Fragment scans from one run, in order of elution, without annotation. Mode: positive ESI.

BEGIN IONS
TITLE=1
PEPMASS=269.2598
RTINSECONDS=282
110.0723 9
113.9034 10
128.0661 9
144.0973 9
159.0668 84
160.0703 16
167.0744 9
168.0796 63
172.0803 55
173.0879 11
184.0766 100
185.0835 50
186.0852 38
187.0938 9
198.0971 13
199.0834 11
212.1055 10
257.7542 8
END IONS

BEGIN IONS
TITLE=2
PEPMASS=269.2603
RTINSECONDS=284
146.0625 10
159.0694 43
160.0685 7
167.0660 9
168.0747 23
169.0822 9
172.0811 23
173.0840 11
173.1510 9
181.0905 7
184.0775 100
185.0820 54
186.0869 32
198.0891 17
212.1145 8
221.1295 7
267.2671 10
END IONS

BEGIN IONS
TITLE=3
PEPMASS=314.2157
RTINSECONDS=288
158.0618 15
159.0685 60
160.0743 13
162.0553 14
172.0760 27
174.0544 9
175.0648 15
176.0712 10
183.0675 6
184.0766 20
185.0814 7
186.0923 7
188.0711 11
196.0738 7
198.0938 6
216.1015 6
296.1989 7
314.2140 100
END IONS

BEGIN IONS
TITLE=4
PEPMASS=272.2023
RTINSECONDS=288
158.0610 4
159.0685 41
160.0677 12
169.0741 4
172.0788 19
173.0802 7
174.0498 5
175.0611 20
184.0756 14
185.0907 5
186.0591 12
187.0837 4
188.0712 6
198.1008 4
200.0739 4
228.0934 4
270.1836 33
272.2013 100
END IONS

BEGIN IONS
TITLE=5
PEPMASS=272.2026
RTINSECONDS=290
83.9768 5
130.0645 11
146.0608 6
158.0703 4
159.0693 31
167.0741 4
172.0747 17
173.0813 14
174.0496 4
175.0631 15
180.0797 4
184.0740 23
185.0814 11
186.0795 4
188.0699 5
198.0951 5
270.1827 49
272.2015 100
END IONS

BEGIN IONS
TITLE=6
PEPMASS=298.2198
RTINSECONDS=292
145.0561 3
158.0619 2
159.0692 28
172.0760 21
173.0779 5
175.0597 4
183.0694 5
184.0735 9
185.0830 5
188.0763 3
196.0794 3
197.0822 3
200.1041 3
210.0866 7
211.0974 3
212.1046 3
296.2022 14
298.2170 100
END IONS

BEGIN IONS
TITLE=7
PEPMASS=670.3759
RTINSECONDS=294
86.0333 19
154.1282 14
162.0698 12
211.1295 32
239.0746 15
240.1069 14
263.0610 13
278.9244 12
315.1071 100
316.1149 12
331.1199 14
333.1179 19
373.1442 13
381.2615 98
391.1584 20
503.2440 38
527.3190 35
561.2997 21
END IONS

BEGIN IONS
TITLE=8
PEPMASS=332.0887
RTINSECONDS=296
97.1042 6
147.0654 6
167.0739 9
168.0640 11
169.0770 8
176.0648 7
180.0623 6
196.0876 100
197.0924 7
213.0488 45
214.0693 12
239.0512 9
286.0919 13
287.0999 6
298.1051 6
305.0734 6
314.2156 10
332.0869 35
END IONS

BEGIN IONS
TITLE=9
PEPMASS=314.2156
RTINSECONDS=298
146.0606 7
147.0678 6
158.0578 5
159.0677 24
160.0717 6
162.0571 4
172.0748 15
174.0565 7
175.0640 22
184.0764 10
185.0846 5
186.0826 4
188.0705 16
189.0734 4
202.0831 4
212.1061 5
312.2291 11
314.2133 100
END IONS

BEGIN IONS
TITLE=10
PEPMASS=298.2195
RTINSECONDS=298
145.0473 3
158.0583 3
159.0689 25
160.0732 4
168.0849 4
172.0766 21
173.0848 3
184.0757 30
185.0843 21
186.0904 9
187.0920 3
196.0726 4
198.0952 4
210.0900 5
211.1076 2
213.1076 2
296.2059 4
298.2169 100
END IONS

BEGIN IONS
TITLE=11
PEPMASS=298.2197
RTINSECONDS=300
159.0691 38
160.0744 2
168.0791 5
172.0762 27
173.0822 7
184.0765 31
185.0825 12
186.0910 7
197.0825 2
198.0904 4
200.1096 3
210.0944 3
214.1317 2
219.1055 2
228.1355 2
262.2347 2
296.2015 9
298.2187 100
END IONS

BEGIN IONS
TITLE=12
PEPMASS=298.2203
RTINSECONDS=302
120.0447 2
130.0643 5
147.0655 2
159.0699 21
160.0760 5
168.0825 4
172.0777 21
173.0817 6
182.0952 3
183.0680 2
184.0771 33
185.0821 29
186.0919 10
198.0900 5
199.0938 3
210.0912 3
211.1010 2
298.2166 100
END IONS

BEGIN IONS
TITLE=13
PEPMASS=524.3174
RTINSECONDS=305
153.0061 10
153.1353 8
169.0516 11
171.1342 9
173.0161 8
189.0144 9
203.0175 11
211.1281 36
215.8712 8
227.1402 10
337.1544 8
345.1718 10
357.1855 77
358.1885 10
381.2613 100
397.2289 8
415.2318 12
434.2123 8
END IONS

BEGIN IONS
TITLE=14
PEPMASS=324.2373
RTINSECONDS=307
131.0691 29
145.0699 24
146.0491 29
159.0630 34
160.0764 21
162.0532 24
172.0690 100
174.0826 32
178.0321 50
179.0371 27
180.0498 22
186.0902 98
196.0721 47
198.0939 84
199.1004 24
200.1104 24
201.1111 25
213.1454 30
END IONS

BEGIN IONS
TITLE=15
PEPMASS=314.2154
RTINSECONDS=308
129.0702 6
130.0642 6
146.0617 8
147.0653 5
158.0619 14
159.0691 46
160.0724 9
162.0565 12
172.0758 14
175.0625 35
176.0637 15
184.0752 16
186.0896 14
188.0735 18
198.0917 12
245.1047 12
312.2203 6
314.2152 100
END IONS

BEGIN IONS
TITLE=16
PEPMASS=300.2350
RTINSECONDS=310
130.0686 1
159.0684 24
160.0755 4
168.0806 3
172.0757 16
173.0826 2
184.0764 17
185.0843 7
186.0883 7
187.0911 1
198.0916 1
298.2163 38
300.2318 100
END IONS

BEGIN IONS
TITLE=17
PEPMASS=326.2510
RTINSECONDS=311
145.0546 3
146.0235 7
159.0677 31
160.0720 8
172.0750 51
173.0755 8
184.0770 20
185.0849 6
186.0911 13
198.0925 20
199.0985 11
200.1033 5
201.1202 3
210.0899 3
240.1261 3
310.2184 5
324.2289 42
326.2479 100
END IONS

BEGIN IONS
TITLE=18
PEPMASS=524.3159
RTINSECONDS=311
98.9720 8
109.1043 8
129.1207 8
143.0046 7
148.9883 8
153.1276 32
154.1276 9
171.1376 13
177.0130 7
205.0898 8
211.1306 64
245.1082 9
288.1215 8
314.1870 8
327.0837 9
357.1882 100
381.2621 69
433.2567 10
END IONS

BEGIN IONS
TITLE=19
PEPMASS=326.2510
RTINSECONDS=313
132.0494 4
146.0577 4
159.0758 9
160.0811 9
172.0744 44
173.0832 13
183.0660 7
184.0769 18
185.0823 14
186.0965 6
190.0245 4
196.0770 9
198.0947 25
199.1002 7
212.1089 7
226.1243 6
324.2366 52
326.2485 100
END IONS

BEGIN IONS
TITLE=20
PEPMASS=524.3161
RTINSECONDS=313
99.0866 9
153.1276 13
159.0014 10
171.0024 10
171.1274 15
185.0114 14
211.1297 24
227.0997 11
245.0382 10
269.1129 8
289.1191 10
299.1651 10
335.1345 7
357.1906 66
358.1945 10
381.2616 100
382.2720 12
423.1818 8
END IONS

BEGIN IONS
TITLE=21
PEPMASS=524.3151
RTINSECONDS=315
135.1143 12
136.1238 9
153.1290 30
169.0481 9
171.1429 12
172.1384 11
177.0060 10
187.0668 13
211.1315 77
227.0941 11
245.1124 17
263.1258 14
317.1289 9
357.1897 100
358.1966 10
381.2637 94
409.1803 12
415.2433 10
END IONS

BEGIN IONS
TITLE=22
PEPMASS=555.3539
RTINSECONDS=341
129.9916 3
169.0491 5
211.1301 31
239.1635 6
263.0402 3
263.1126 3
314.8772 4
357.1877 19
358.1963 4
385.2234 6
386.2181 4
409.2880 37
410.2877 6
411.1973 3
411.2984 3
535.3298 3
553.3245 4
555.3498 100
END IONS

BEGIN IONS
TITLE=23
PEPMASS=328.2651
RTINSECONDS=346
129.0316 10
153.0064 10
153.1280 8
159.0744 14
160.0747 10
172.0746 20
173.0751 16
175.7858 8
184.0695 24
185.0745 16
186.0905 18
190.0326 8
203.0232 18
245.1004 11
246.1093 9
264.1163 8
326.2470 57
328.2636 100
END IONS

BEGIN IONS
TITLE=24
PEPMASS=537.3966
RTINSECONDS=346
83.0878 10
97.0664 13
108.0816 9
111.1152 11
121.1014 11
135.1146 33
153.1268 61
154.1310 26
163.1489 43
164.1476 41
171.1398 14
172.1394 20
181.1581 100
182.1646 33
190.1469 10
199.1659 32
200.1710 30
368.3452 9
END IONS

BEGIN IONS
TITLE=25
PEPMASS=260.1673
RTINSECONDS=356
116.0495 5
146.0668 3
147.0660 15
159.0674 11
160.0724 4
162.0523 6
172.0711 6
175.0631 34
176.0656 7
177.0650 9
186.0660 5
188.0703 11
189.0831 4
202.0897 4
258.1597 9
260.1679 100
END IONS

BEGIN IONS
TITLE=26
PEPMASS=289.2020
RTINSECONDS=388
132.0786 14
146.0626 26
147.0684 20
158.0624 14
159.0656 18
172.0757 17
175.0635 88
176.0668 59
186.0562 13
187.0627 28
188.0625 29
199.0997 11
204.0878 13
212.0960 12
214.0872 11
286.1798 21
287.1873 53
289.2002 100
END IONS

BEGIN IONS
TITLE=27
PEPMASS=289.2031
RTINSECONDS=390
133.0542 8
147.0697 26
159.0637 17
160.0878 7
172.0787 7
175.0633 100
176.0733 19
183.0596 7
186.0759 10
187.0752 9
188.0732 23
200.0934 12
202.0836 11
219.1712 12
245.0306 9
261.1620 10
286.1845 25
287.1876 36
END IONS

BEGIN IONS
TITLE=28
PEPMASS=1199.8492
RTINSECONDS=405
537.3960 100
538.3978 26
539.3925 6
685.4376 14
686.4437 4
END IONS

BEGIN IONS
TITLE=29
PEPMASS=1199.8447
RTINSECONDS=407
537.3940 100
538.3987 25
539.3937 7
685.4353 17
686.4391 6
END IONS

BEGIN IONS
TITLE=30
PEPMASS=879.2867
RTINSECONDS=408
116.0531 16
128.1427 2
172.1141 34
173.1252 2
212.0858 3
213.1790 4
217.1033 2
253.2192 2
268.0147 2
286.0320 5
288.0312 4
471.1014 100
472.1070 17
473.0991 37
474.1016 10
475.0948 3
537.3374 2
564.5649 3
END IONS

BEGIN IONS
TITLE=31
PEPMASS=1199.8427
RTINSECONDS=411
537.3934 100
538.3945 26
539.3953 7
685.4324 15
686.4379 6
END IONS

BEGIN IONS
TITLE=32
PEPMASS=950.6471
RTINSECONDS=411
67.9347 2
226.9481 2
284.2031 2
286.1803 84
287.1807 12
288.1955 100
289.1997 13
537.3991 3
544.9586 3
END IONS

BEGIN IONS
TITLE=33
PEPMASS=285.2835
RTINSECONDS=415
95.0801 12
130.0573 12
143.0738 9
146.0626 10
159.0705 9
175.0641 43
176.0653 18
184.0792 9
186.0546 100
187.0610 16
188.0710 17
189.0865 5
201.0849 11
202.0862 18
228.1318 9
240.1765 8
END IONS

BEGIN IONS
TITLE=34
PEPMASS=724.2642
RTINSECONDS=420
333.0408 2
439.2058 5
495.2622 8
496.2721 2
551.3240 6
552.3287 3
607.3969 5
667.2062 3
683.2361 20
684.2345 7
685.2290 9
685.4392 100
686.2385 3
686.4384 28
END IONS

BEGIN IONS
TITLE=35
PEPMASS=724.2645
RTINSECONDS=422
433.1173 3
439.1997 3
495.2592 5
551.3324 5
552.3235 3
607.3921 3
608.4001 2
663.4818 2
667.2010 3
669.1917 2
683.2353 18
684.2383 7
685.2311 8
685.4388 100
686.2485 2
686.4398 28
END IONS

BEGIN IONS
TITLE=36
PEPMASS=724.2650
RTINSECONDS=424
439.2067 4
495.2679 4
496.2651 2
551.3255 6
552.3290 2
607.3918 5
608.3949 3
683.2274 12
684.2351 4
685.2238 8
685.4369 100
686.4395 30
END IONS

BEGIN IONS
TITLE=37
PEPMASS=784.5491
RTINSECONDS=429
118.0902 4
122.0979 100
123.0910 25
124.0854 14
125.9036 4
226.9580 6
335.1914 6
385.1826 5
439.2146 3
452.3288 7
495.2721 10
496.2739 5
551.3315 4
552.3277 4
607.3867 11
608.3967 4
685.4218 3
END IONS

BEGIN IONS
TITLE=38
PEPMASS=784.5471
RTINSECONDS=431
122.0968 100
123.1026 24
124.0895 16
256.2913 8
305.0125 5
347.2707 5
358.0554 8
371.1385 6
422.7333 8
439.2130 7
456.7715 8
496.2797 8
551.3348 15
552.3353 4
607.3951 10
663.4260 7
730.5231 5
END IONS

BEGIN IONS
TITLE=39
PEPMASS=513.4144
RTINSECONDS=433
95.0921 6
172.1134 22
226.1135 8
260.1736 6
276.1734 10
287.0404 9
370.2430 5
441.3473 11
475.2976 7
483.4422 6
513.4100 100
END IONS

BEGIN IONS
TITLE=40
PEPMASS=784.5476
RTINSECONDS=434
100.1102 8
122.0974 100
123.1045 10
124.0864 28
125.0895 11
229.1524 9
362.0713 7
386.2587 7
440.1900 6
456.2681 10
495.2621 22
527.4541 8
528.4207 7
552.3306 8
553.3381 7
607.3834 7
663.5663 6
739.7004 6
END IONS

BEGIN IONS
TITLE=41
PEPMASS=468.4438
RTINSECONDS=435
102.0904 11
116.0540 50
130.1075 12
172.1161 78
208.0762 10
212.0671 12
268.0203 17
286.1770 11
311.2839 67
312.2967 16
313.3174 11
317.1992 13
318.3127 15
328.3396 10
368.3480 100
369.3517 16
400.0721 10
466.5364 12
END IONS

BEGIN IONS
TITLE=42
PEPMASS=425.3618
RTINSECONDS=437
81.0698 4
153.0846 5
229.0940 4
238.1344 3
298.3586 3
309.2122 3
321.1844 4
341.2742 3
349.2568 4
393.3681 4
407.2792 10
408.2982 4
409.2905 4
423.3212 100
END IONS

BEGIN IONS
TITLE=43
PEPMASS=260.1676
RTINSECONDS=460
133.0509 4
146.0631 12
147.0709 21
159.0662 10
161.0418 2
162.0606 6
174.0503 3
175.0645 70
176.0731 6
177.0738 2
186.0554 15
188.0731 16
189.0773 3
190.0823 3
204.1067 2
242.1472 2
258.1573 9
260.1671 100
END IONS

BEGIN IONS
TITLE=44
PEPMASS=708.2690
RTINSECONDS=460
279.1165 5
299.0291 6
317.0383 9
333.0675 11
383.0854 7
401.0866 6
415.1039 5
433.1223 8
461.0753 4
611.1841 4
651.2166 14
653.2064 10
667.2367 100
668.2422 40
669.2379 37
670.2380 14
671.2146 6
685.2524 6
END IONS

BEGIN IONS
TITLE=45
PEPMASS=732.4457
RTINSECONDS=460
240.1379 12
258.1516 16
259.1541 6
279.1226 6
305.2047 5
338.1211 6
404.2426 5
426.1865 5
452.2049 8
470.2098 9
508.2740 5
526.2765 47
527.2820 9
528.2846 7
646.7027 5
677.3698 15
727.9824 6
732.4440 100
END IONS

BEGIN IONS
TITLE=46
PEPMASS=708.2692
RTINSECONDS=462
315.0596 8
317.0436 8
333.0529 9
335.0655 6
383.0874 8
415.1090 4
433.1265 7
435.1246 5
461.0630 5
651.2096 18
667.2438 100
668.2383 34
669.2385 38
669.7426 5
670.2459 17
671.2254 8
685.2587 9
687.2657 5
END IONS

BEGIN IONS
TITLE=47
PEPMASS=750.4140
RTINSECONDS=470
174.1333 6
303.2128 6
317.0525 4
334.0679 4
383.1839 5
385.2580 5
443.3054 5
582.2864 5
618.0571 5
653.3127 6
654.3069 5
693.3446 34
694.3280 5
696.3584 5
709.3769 100
710.3870 55
711.3791 40
712.3794 28
END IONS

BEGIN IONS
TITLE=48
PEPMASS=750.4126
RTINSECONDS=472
133.0982 5
230.1571 5
253.0874 6
269.0907 7
275.1893 4
333.0591 5
523.1885 5
533.3998 5
622.3898 7
631.4066 5
648.8879 6
693.3433 11
694.3494 11
709.3824 100
710.3832 77
711.3781 70
712.3823 25
713.3934 7
END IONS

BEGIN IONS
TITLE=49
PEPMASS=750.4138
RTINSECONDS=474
226.9478 6
260.1732 7
270.0844 3
302.2248 3
331.1418 4
337.0603 4
388.2023 4
426.3185 5
463.4023 4
631.4186 6
653.3027 6
664.6167 4
693.3561 8
695.3657 7
709.3788 100
710.3834 52
711.3838 43
712.3777 30
END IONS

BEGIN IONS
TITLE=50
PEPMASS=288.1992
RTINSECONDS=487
146.0629 20
148.0706 7
159.0675 12
162.0521 12
172.0689 7
174.0557 13
175.0601 100
176.0649 26
186.0556 43
187.0581 18
188.0676 45
189.0714 24
200.0672 9
201.0748 20
202.0821 10
213.0788 6
240.1245 6
286.1739 92
END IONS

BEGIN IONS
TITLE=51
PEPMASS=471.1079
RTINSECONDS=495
116.0551 21
142.0679 7
172.1146 100
173.1244 6
174.1239 6
186.1241 7
288.0444 15
323.1057 6
398.1478 6
468.3951 7
469.4369 13
471.1093 5
END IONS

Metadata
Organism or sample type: Pseudomonas aeruginosa
Mass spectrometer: microTOF LC
Strain: PA14
Extract: ethyl acetate/methanol
Genotype: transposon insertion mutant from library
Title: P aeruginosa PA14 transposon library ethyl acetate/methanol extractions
